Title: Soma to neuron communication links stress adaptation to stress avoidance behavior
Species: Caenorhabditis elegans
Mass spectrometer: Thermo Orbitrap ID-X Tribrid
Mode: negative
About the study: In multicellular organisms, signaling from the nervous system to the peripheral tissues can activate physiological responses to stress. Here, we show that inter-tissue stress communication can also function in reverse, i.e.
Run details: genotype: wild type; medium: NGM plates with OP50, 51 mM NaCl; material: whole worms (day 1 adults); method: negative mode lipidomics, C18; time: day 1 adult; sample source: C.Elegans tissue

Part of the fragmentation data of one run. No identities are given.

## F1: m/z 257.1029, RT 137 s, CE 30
      m/z    Height
===================
   59.014        76
   73.030        39
   87.009        64
  153.092        43
  155.071        41
  197.082        54
  211.208        49
  257.105       100

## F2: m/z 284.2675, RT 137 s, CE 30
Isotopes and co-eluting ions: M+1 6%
      m/z    Height
===================
   59.014        18
   61.942        11
  284.269       100

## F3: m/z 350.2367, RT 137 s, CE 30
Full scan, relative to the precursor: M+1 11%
      m/z    Height
===================
   97.880        10
  206.551        10
  350.237       100

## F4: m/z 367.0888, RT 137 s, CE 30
      m/z    Height
===================
   59.014        20
  149.084        11
  231.973        11
  291.090        14
  351.062        12
  367.088       100

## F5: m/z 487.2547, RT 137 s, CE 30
      m/z    Height
===================
   59.014       100
   87.009        50
  132.999        35
  383.914        37
  391.720        41

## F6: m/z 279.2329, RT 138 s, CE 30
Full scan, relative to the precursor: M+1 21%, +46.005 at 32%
      m/z    Height
===================
   82.028         7
  120.151         8
  240.997         8
  279.233       100

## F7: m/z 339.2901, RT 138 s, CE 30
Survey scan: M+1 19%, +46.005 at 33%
      m/z    Height
===================
   59.014        10
   89.972         7
  143.984        10
  268.880         8
  339.293       100

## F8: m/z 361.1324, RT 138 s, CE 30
      m/z    Height
===================
   50.465         6
   57.094         6
   59.014        24
   89.473         6
   95.336         6
  132.161         8
  222.386         6
  361.133       100

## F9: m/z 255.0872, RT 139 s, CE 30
      m/z    Height
===================
  211.134        81
  255.089       100

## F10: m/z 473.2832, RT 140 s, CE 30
      m/z    Height
===================
   61.988         2
  214.049         4
  263.048         1
  278.152         1
  279.233       100
  280.236         4
  332.916         1
  366.846         1

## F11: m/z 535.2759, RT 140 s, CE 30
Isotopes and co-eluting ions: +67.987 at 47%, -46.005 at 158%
      m/z    Height
===================
   57.035       100
   59.014        73
   97.066        85
   99.045        57
  179.828        51

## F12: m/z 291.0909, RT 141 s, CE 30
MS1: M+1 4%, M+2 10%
      m/z    Height
===================
   59.014         8
   73.029         6
   88.060         6
  121.836         6
  291.091       100

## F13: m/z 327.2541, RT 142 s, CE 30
      m/z    Height
===================
   52.941        15
   59.014        41
  100.893        17
  178.049        16
  204.136        15
  309.243        27
  327.257       100

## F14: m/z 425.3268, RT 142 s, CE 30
      m/z    Height
===================
   59.014        60
   63.485        35
   64.281        35
  114.350        36
  116.478        32
  141.642        37
  425.328       100

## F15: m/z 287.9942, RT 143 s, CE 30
      m/z    Height
===================
   59.014       100
  138.055         7
  145.962         7
  203.974        16

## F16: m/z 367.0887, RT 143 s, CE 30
      m/z    Height
===================
   59.014        32
   77.992        10
  121.030        12
  141.132        11
  283.273        10
  291.089        14
  351.062        14
  367.089       100

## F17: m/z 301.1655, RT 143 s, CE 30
      m/z    Height
===================
   59.014       100
   87.009        25
   99.046        19
  301.163        56

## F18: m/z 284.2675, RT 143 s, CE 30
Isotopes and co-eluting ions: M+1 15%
      m/z    Height
===================
   59.014        16
   65.091         9
  109.924         9
  284.269       100

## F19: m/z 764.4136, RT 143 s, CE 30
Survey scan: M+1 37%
      m/z    Height
===================
   83.051        33
  122.855        20
  122.866        20
  137.097        35
  181.088        55
  301.216       100
  721.590        23

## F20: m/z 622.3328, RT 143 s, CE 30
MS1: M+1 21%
      m/z    Height
===================
  141.017       100
  150.176         9
  543.475        10
  579.492        10

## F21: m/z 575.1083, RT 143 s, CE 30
      m/z    Height
===================
  121.695        18
  237.456        20
  284.974       100
  304.505        19
  353.039        41
  445.197        17

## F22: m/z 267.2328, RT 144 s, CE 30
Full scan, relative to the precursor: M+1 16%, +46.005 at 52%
      m/z    Height
===================
  149.382         3
  267.233       100

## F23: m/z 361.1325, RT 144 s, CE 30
      m/z    Height
===================
   59.014        52
   95.050         8
  269.082         8
  319.766         9
  361.134       100

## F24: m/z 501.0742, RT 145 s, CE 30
      m/z    Height
===================
   55.916         3
   59.014        14
   73.967         4
  196.039         6
  214.049         8
  259.242         5
  260.246         6
  284.975        16
  303.233       100
  304.236        40
  353.040        10
  501.074        21

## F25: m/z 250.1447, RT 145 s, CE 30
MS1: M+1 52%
      m/z    Height
===================
   50.938         8
   63.844         8
   76.860         9
   98.300         9
  105.441         9
  118.281         8
  138.378         8
  172.626         7
  204.103         9
  250.145       100

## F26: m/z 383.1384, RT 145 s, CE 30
      m/z    Height
===================
   59.014       100
  225.009        50
  339.233        40

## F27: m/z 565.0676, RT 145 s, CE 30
      m/z    Height
===================
   59.755        95
  151.639        92
  164.460        85
  178.447        88
  279.234       100
  289.164        99
  352.106        92
  365.544        98

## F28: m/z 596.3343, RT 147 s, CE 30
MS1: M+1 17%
      m/z    Height
===================
   68.948        13
  129.968        13
  155.034        21
  221.155        14
  375.180        46
  596.332       100

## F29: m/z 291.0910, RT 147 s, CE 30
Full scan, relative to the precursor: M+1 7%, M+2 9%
      m/z    Height
===================
   59.014        24
   59.271        18
   65.262        16
   92.073        18
  105.190        20
  129.781        18
  154.525        17
  254.462        19
  291.090       100

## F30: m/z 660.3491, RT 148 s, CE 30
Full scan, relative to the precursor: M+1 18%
      m/z    Height
===================
   94.938         9
  113.116         7
  135.111         6
  141.017       100
  190.785         6
  272.958         6
  397.212         6
  454.156         8
  489.306         7
  533.604         7

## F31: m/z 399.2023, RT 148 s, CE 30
      m/z    Height
===================
   59.014       100
   83.035        25
  153.923        22
  225.850        24

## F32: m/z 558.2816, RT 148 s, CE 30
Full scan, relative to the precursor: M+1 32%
      m/z    Height
===================
  215.029         3
  279.233       100
  280.238         7
  476.278        10

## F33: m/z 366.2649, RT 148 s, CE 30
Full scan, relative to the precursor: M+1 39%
      m/z    Height
===================
   54.404        40
   59.014       100
   61.988        57
   62.145        38
   67.209        38
   76.188        38
  147.835        41
  194.430        42

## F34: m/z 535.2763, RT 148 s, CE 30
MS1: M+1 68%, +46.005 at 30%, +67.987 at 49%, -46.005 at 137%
      m/z    Height
===================
   59.014       100
   65.273        55
   79.171        52
  103.385        50
  137.485        46
  201.139        54
  530.107        54

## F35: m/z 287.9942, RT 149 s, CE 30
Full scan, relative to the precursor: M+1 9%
      m/z    Height
===================
   59.014       100
  191.855         5
  203.974         9
  227.976         9

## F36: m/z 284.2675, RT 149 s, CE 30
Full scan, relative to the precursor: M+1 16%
      m/z    Height
===================
   58.071        10
   59.014        13
  267.200        11
  284.267       100

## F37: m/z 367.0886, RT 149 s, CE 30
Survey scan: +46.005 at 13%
      m/z    Height
===================
   59.014        24
  205.070        11
  285.246        11
  303.143        10
  367.089       100

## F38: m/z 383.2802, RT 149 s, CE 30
      m/z    Height
===================
  383.281       100
  517.257        38
 1495.462        47
 1792.497        51

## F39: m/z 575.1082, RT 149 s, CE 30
      m/z    Height
===================
   61.988        19
   75.007        14
   88.120        20
   97.066        20
  104.064        17
  115.076        20
  118.125        17
  141.082        16
  193.055        17
  201.848        16
  224.884        20
  284.975       100
  353.039        45

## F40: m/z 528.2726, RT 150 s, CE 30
      m/z    Height
===================
   66.901        25
   69.935        28
  199.047        28
  303.233       100

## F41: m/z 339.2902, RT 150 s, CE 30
      m/z    Height
===================
  289.281         7
  339.291       100

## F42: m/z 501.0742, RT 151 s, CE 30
      m/z    Height
===================
   59.014        33
   93.899        15
  112.986        16
  190.781        15
  196.038        18
  284.975        48
  303.233        52
  304.236        24
  353.038        60
  361.360        14
  501.077       100

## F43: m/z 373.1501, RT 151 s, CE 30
      m/z    Height
===================
   59.014       100
   87.009        24
  357.012        31

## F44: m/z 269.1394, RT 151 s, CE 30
      m/z    Height
===================
  225.224       100

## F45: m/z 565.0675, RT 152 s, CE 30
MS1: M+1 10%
      m/z    Height
===================
  127.085        44
  279.236       100
  504.313        46
  505.307        45

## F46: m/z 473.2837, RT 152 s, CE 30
      m/z    Height
===================
   59.014        27
   87.009         8
  179.081         5
  311.787         6
  381.255         6
  473.283       100

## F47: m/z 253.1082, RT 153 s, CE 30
      m/z    Height
===================
   65.027        19
  130.131        27
  209.155       100

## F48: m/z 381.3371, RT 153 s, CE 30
      m/z    Height
===================
  381.341       100
  772.570        16
 2598.370        20
 4669.444        30

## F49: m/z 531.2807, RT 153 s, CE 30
      m/z    Height
===================
   59.014        97
   79.886        38
  152.996       100
  215.269        42
  278.242        41
  281.249        62
  512.602        49

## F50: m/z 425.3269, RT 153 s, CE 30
      m/z    Height
===================
  183.171        24
  189.945        25
  237.156        23
  248.991        28
  425.329       100

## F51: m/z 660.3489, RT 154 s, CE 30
      m/z    Height
===================
  141.017       100
  311.240        10
  422.482        10
  648.661        10

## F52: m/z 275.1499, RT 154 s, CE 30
      m/z    Height
===================
   50.015        33
   54.037        27
   59.014        90
   62.885        28
   99.046        29
  143.071        45
  146.967        25
  175.964        29
  275.152       100

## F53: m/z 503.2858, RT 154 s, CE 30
      m/z    Height
===================
   59.014         4
   61.989         4
   87.009         3
  224.070         8
  279.233       100
  280.238         6
  409.257         3

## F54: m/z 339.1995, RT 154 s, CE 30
      m/z    Height
===================
   51.012        11
  133.173         9
  339.202       100

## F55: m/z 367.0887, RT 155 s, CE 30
      m/z    Height
===================
  252.811         9
  351.059        15
  367.089       100

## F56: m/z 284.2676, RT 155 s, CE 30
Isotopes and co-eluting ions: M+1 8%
      m/z    Height
===================
   59.014        12
   66.043         8
   93.897         9
  284.268       100

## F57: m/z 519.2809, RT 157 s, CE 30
      m/z    Height
===================
   59.014        51
   61.988        38
  113.061        51
  114.982        37
  125.906        34
  222.792        36
  302.910        35
  501.074       100

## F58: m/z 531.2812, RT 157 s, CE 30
      m/z    Height
===================
   61.988       100
  101.786        37
  217.816        42
  436.125        38

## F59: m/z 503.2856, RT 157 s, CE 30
      m/z    Height
===================
   61.988         6
  107.984         5
  184.142         5
  203.925         4
  279.233       100
  280.239         6
  453.464         5
  476.432         4

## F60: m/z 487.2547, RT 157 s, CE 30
      m/z    Height
===================
   59.014       100
  110.940        46
  112.985        36
  177.095        59
  209.940        45

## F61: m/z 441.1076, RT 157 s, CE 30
      m/z    Height
===================
   59.014        39
   61.988        30
  124.165        18
  139.930        19
  189.100        18
  396.300        42
  425.079       100

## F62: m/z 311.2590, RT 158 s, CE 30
      m/z    Height
===================
   51.044         7
  311.260       100

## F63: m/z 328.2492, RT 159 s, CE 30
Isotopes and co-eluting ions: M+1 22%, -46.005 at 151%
      m/z    Height
===================
   58.236        42
   59.014       100
   77.797        42
  101.174        45
  280.383        45

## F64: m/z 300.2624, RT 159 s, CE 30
      m/z    Height
===================
   59.014        24
  171.216         6
  179.862         6
  213.041         7
  214.889         6
  300.262       100

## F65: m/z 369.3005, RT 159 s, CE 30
      m/z    Height
===================
   59.014        26
   60.040        15
   87.030        16
  124.927        17
  171.045        18
  357.713        17
  369.304       100

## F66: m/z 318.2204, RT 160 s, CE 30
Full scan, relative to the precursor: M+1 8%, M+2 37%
      m/z    Height
===================
   59.014       100
  141.834        20
  233.825        17
  235.974        45
  275.780        18

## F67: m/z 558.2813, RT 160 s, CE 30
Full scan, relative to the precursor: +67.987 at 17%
      m/z    Height
===================
   61.988        26
  166.185        14
  279.232       100
  476.280        49

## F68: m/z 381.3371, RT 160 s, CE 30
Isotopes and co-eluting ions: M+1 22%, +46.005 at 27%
      m/z    Height
===================
  125.853        16
  128.962        13
  199.254        15
  217.003        45
  299.260        38
  381.341       100

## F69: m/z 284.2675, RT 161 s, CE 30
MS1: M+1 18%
      m/z    Height
===================
   59.014        14
  116.004         8
  150.198         9
  284.267       100

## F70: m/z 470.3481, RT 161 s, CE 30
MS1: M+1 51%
      m/z    Height
===================
   51.323        15
   59.014        60
   61.988        27
   64.688        15
  267.233       100

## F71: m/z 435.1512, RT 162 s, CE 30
      m/z    Height
===================
   59.014        11
   61.988         7
   97.066         6
  113.060         5
  186.826         6
  224.225         5
  238.993         6
  265.002         6
  351.061         9
  435.152       100

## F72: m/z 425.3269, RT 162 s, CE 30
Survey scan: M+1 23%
      m/z    Height
===================
   52.797        67
   59.014        80
   59.235        61
  105.041        64
  197.564        67
  425.332       100

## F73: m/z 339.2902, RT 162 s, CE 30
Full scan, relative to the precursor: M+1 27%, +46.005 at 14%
      m/z    Height
===================
   72.555         5
  339.291       100

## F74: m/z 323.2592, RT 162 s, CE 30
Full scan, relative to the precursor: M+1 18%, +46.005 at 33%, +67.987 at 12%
      m/z    Height
===================
   59.014        10
  279.960         9
  305.250        11
  312.142        10
  323.259       100
